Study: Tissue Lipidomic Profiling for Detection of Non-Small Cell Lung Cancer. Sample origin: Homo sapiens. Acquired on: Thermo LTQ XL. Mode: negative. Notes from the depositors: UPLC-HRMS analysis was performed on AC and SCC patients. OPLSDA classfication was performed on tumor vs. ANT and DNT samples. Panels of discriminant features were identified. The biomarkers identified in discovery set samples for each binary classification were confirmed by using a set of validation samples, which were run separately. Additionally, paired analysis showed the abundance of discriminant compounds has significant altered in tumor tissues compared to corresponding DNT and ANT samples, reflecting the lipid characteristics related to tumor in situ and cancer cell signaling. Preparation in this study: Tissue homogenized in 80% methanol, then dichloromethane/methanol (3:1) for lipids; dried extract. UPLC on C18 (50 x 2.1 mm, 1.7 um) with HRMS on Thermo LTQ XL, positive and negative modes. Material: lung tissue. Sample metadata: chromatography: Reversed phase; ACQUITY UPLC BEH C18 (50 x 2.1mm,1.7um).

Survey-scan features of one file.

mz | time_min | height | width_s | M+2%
125.898 | 0.26 | 8.0e4 | 13 | -
121.003 | 0.31 | 3.4e5 | 18 | -
260.973 | 0.35 | 5.8e4 | 21 | -
212.910 | 0.35 | 3.6e4 | 13 | -
115.919 | 0.38 | 1.3e5 | 16 | -
144.922 | 0.38 | 3.4e4 | 16 | -
549.166 | 0.46 | 4.6e5 | 15 | -
312.085 | 0.46 | 4.6e5 | 11 | -
139.006 | 0.46 | 2.9e5 | 16 | -
304.832 | 0.49 | 5.9e5 | 9 | -
250.948 | 0.49 | 5.5e5 | 6 | -
126.903 | 0.49 | 5.4e5 | 13 | -
108.900 | 0.49 | 5.1e5 | 11 | -
161.044 | 0.49 | 5.1e5 | 16 | -
118.929 | 0.49 | 4.9e5 | 11 | -
196.060 | 0.49 | 4.9e5 | 10 | -
379.082 | 0.49 | 4.9e5 | 9 | -
314.861 | 0.49 | 4.8e5 | 9 | -
246.873 | 0.49 | 4.8e5 | 11 | -
325.032 | 0.49 | 4.7e5 | 6 | -
161.993 | 0.49 | 4.7e5 | 11 | -
333.094 | 0.49 | 4.2e5 | 9 | -
374.906 | 0.49 | 4.0e5 | 9 | -
143.033 | 0.49 | 3.8e5 | 15 | -
119.033 | 0.49 | 3.7e5 | 11 | -
214.032 | 0.49 | 3.6e5 | 13 | -
380.851 | 0.49 | 3.2e5 | 6 | -
134.046 | 0.49 | 3.2e5 | 10 | -
443.116 | 0.49 | 3.0e5 | 11 | -
312.095 | 0.49 | 3.0e5 | 14 | -
448.839 | 0.49 | 2.9e5 | 9 | -
228.050 | 0.49 | 2.8e5 | 11 | -
300.046 | 0.49 | 2.5e5 | 6 | -
129.018 | 0.49 | 2.3e5 | 13 | -
299.918 | 0.49 | 2.1e5 | 10 | -
162.956 | 0.53 | 6.2e5 | 9 | -
200.060 | 0.53 | 6.2e5 | 7 | -
172.021 | 0.53 | 5.5e5 | 11 | -
244.876 | 0.53 | 5.2e5 | 9 | -
390.880 | 0.53 | 5.1e5 | 9 | -
